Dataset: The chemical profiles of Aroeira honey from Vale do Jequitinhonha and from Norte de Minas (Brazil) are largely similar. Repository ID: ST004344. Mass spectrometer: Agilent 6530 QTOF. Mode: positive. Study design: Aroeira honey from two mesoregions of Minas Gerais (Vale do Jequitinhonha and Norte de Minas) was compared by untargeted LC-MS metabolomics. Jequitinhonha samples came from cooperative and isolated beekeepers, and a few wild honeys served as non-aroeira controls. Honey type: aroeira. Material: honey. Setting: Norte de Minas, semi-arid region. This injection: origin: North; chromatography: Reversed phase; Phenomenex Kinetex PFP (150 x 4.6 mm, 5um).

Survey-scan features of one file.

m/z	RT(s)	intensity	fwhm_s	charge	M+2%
245.099	538	1.0e3	6	-	-
126.968	538	1.0e3	14	-	-
118.066	538	2.6e3	8	-	-
109.029	538	9.7e2	8	-	-
128.049	539	1.4e3	6	-	-
152.980	539	1.1e3	5	-	-
273.181	539	1.0e3	14	-	-
117.057	539	2.3e3	9	-	-
289.090	539	1.3e3	9	-	-
141.003	539	1.2e3	11	-	-
218.118	540	2.3e3	6	-	-
257.127	540	2.2e3	5	-	-
104.050	540	1.3e3	5	-	-
127.007	540	1.3e3	3	-	-
216.979	540	9.5e2	14	-	-
151.111	540	9.3e2	9	-	-
263.075	540	1.9e3	4	-	-
239.121	540	1.8e3	6	-	-
209.083	540	1.8e3	4	-	-
351.134	540	1.7e3	6	-	-
325.072	540	1.7e3	4	-	-
116.932	540	1.4e3	10	-	-
259.116	540	1.1e3	15	-	-
111.080	540	1.0e3	7	-	-
303.108	541	2.5e3	3	-	-
195.157	541	2.0e3	5	-	-
451.216	541	1.6e3	3	-	-
274.108	541	1.6e3	3	-	-
143.001	541	9.6e2	4	-	-
221.118	541	1.5e3	6	-	-
234.149	541	1.3e3	8	-	-
109.103	541	1.3e3	5	-	-
133.100	541	9.4e2	5	-	-
209.116	542	3.4e3	5	1	-
140.960	542	9.2e2	3	-	-
239.126	542	2.1e3	3	-	-
373.186	542	1.3e3	7	-	-
152.903	542	1.3e3	17	-	-
122.055	542	9.7e2	11	-	-
108.081	543	1.9e3	41	-	-
225.110	543	1.6e3	7	-	-
394.298	543	1.3e3	5	-	-
363.163	543	2.7e3	5	-	-
245.137	543	2.7e3	10	-	-
150.112	543	1.5e3	18	-	-
315.155	543	1.2e3	3	-	-
317.117	543	1.1e3	14	-	-
285.161	543	1.0e3	8	-	-
275.106	543	1.0e3	4	-	-
349.096	544	1.7e3	15	-	-
127.037	544	1.1e3	14	-	-
170.998	544	1.0e3	8	-	-
126.949	544	9.1e2	10	-	-
217.106	545	1.3e3	21	-	-
276.156	545	1.2e3	4	-	-
399.124	545	1.0e3	5	-	-
135.046	545	1.0e3	7	-	-
445.797	545	2.2e3	11	-	-
317.113	545	1.6e3	4	-	-
284.108	545	1.3e3	6	-	-
132.101	545	1.2e3	17	-	-
215.124	545	1.1e3	6	-	-
162.113	545	1.1e3	5	-	-
275.148	546	2.9e3	4	-	-
267.119	546	1.5e3	7	-	-
195.092	546	1.4e3	5	-	-
149.096	546	1.1e3	11	-	-
167.036	546	1.1e3	14	-	-
338.342	546	1.0e3	8	-	-
199.028	546	9.3e2	14	-	-
359.134	546	1.1e3	5	-	-
305.151	547	1.9e3	3	-	-
149.059	547	1.5e3	9	-	-
359.129	547	1.3e3	5	-	-
167.032	547	9.2e2	8	-	-
175.919	547	1.1e3	13	-	-
132.103	547	1.0e3	5	-	-
152.983	547	1.0e3	4	-	-
365.108	547	9.2e2	8	-	-
366.115	548	1.6e3	4	-	-
114.065	548	1.1e3	10	-	-
344.135	548	1.1e3	4	-	-
371.170	548	1.0e3	3	-	-
347.122	548	2.0e3	13	-	-
347.088	548	1.6e3	8	-	-
455.154	548	1.3e3	4	-	-
357.209	549	1.3e3	2	-	-
441.297	549	1.2e3	24	-	-
160.113	549	1.1e3	16	-	-
309.124	549	1.9e3	5	-	-
377.143	549	1.4e3	5	-	-
351.093	549	1.2e3	12	-	-
138.964	549	1.1e3	24	-	-
109.028	549	9.7e2	10	-	-
107.050	549	9.2e2	7	-	-
176.988	550	1.9e3	5	-	-
223.099	550	1.3e3	4	-	-
120.954	550	1.3e3	61	-	-
122.969	550	1.1e3	45	-	-
415.273	550	9.3e2	4	-	-
371.181	551	1.9e3	4	-	-
379.151	551	1.7e3	6	-	-
315.157	551	1.6e3	8	-	-
597.295	551	1.6e3	3	-	-
125.027	551	1.1e3	6	-	-
143.002	551	3.0e3	4	-	-
541.224	551	2.4e3	4	1	-
309.094	551	2.4e3	5	-	-
449.195	551	2.1e3	4	-	-
253.055	551	1.9e3	5	-	-
225.055	551	1.8e3	6	-	-
243.090	551	1.5e3	3	-	-
290.089	551	1.4e3	4	-	-
267.066	551	1.4e3	5	-	-
581.263	551	1.4e3	3	-	-
123.117	551	1.3e3	8	-	-
105.045	551	1.2e3	6	-	-
167.036	551	1.2e3	4	-	-
223.096	551	1.2e3	11	-	-
551.254	551	1.2e3	4	-	-
339.087	551	1.1e3	3	-	-
465.236	551	1.1e3	3	-	-
133.102	551	1.0e3	17	-	-
323.110	551	1.0e3	4	-	-
144.077	551	9.9e2	4	-	-
498.238	551	9.6e2	4	-	-
455.209	552	3.7e3	3	-	-
199.117	552	3.4e3	3	-	-
208.123	552	3.2e3	2	-	-
509.173	552	3.0e3	3	1	73
563.111	552	2.8e3	3	-	-
249.093	552	2.6e3	4	-	-
393.125	552	2.3e3	5	-	-
561.112	552	2.3e3	3	1	-
191.075	552	2.3e3	3	-	-
253.052	552	2.2e3	6	-	-
105.070	552	2.0e3	7	-	-
527.227	552	1.9e3	4	-	-
193.108	552	1.9e3	4	-	-
497.235	552	1.7e3	4	-	-
439.233	552	1.7e3	3	-	-
199.616	552	1.5e3	2	-	-
401.249	552	1.4e3	3	-	-
623.111	552	1.4e3	2	-	-
119.087	552	1.3e3	10	-	-
108.996	552	1.3e3	3	-	-
565.105	552	1.2e3	3	-	-
383.032	552	1.2e3	3	-	-
151.041	552	1.2e3	3	-	-
290.095	552	1.1e3	5	-	-
533.266	552	1.1e3	3	-	-
341.050	552	1.1e3	3	-	-
250.093	552	1.0e3	5	-	-
123.012	552	1.0e3	5	-	-
240.115	552	1.0e3	4	-	-
307.064	552	9.6e2	4	-	-
172.101	552	3.6e3	4	-	-
271.066	552	3.4e3	4	-	-
239.113	552	3.0e3	5	-	-
109.102	552	2.9e3	6	-	-
258.124	552	2.7e3	4	-	-
111.081	552	2.6e3	5	-	-
243.025	552	2.5e3	3	-	-
431.208	552	2.3e3	4	-	-
383.298	552	2.2e3	6	-	-
221.104	552	1.9e3	4	-	-
225.060	552	1.9e3	4	-	-
281.048	552	1.8e3	4	-	-
541.112	552	1.7e3	4	-	-
111.012	552	1.7e3	5	-	-
399.260	552	1.7e3	4	-	-
248.097	552	1.6e3	3	-	-
245.060	552	1.5e3	5	-	-
137.058	552	1.0e3	5	-	-
127.038	552	9.9e2	3	-	-
125.096	552	9.1e2	14	-	-
259.121	553	2.4e3	6	-	-
543.221	553	1.5e3	4	-	-
223.064	553	1.4e3	7	-	-
227.056	553	1.2e3	4	-	-
394.302	553	1.1e3	28	-	-
234.149	553	2.3e3	10	-	-
237.080	553	1.3e3	6	-	-
142.949	553	1.2e3	6	-	-
303.105	553	1.1e3	5	-	-
147.056	554	2.4e3	4	-	-
325.272	555	1.1e3	56	-	-
258.148	555	1.0e3	4	-	-
158.098	555	1.2e3	18	-	-
201.126	555	1.2e3	5	-	-
158.155	555	1.0e3	15	-	-
144.067	556	2.7e3	4	-	-
363.198	556	1.4e3	6	-	-
124.038	556	9.9e2	5	-	-
513.160	556	9.4e2	7	-	-
287.103	556	2.9e3	4	-	-
303.140	556	2.4e3	7	-	-
345.147	556	1.1e3	14	-	-
319.173	557	2.0e3	5	1	-
271.086	557	1.8e3	4	-	-
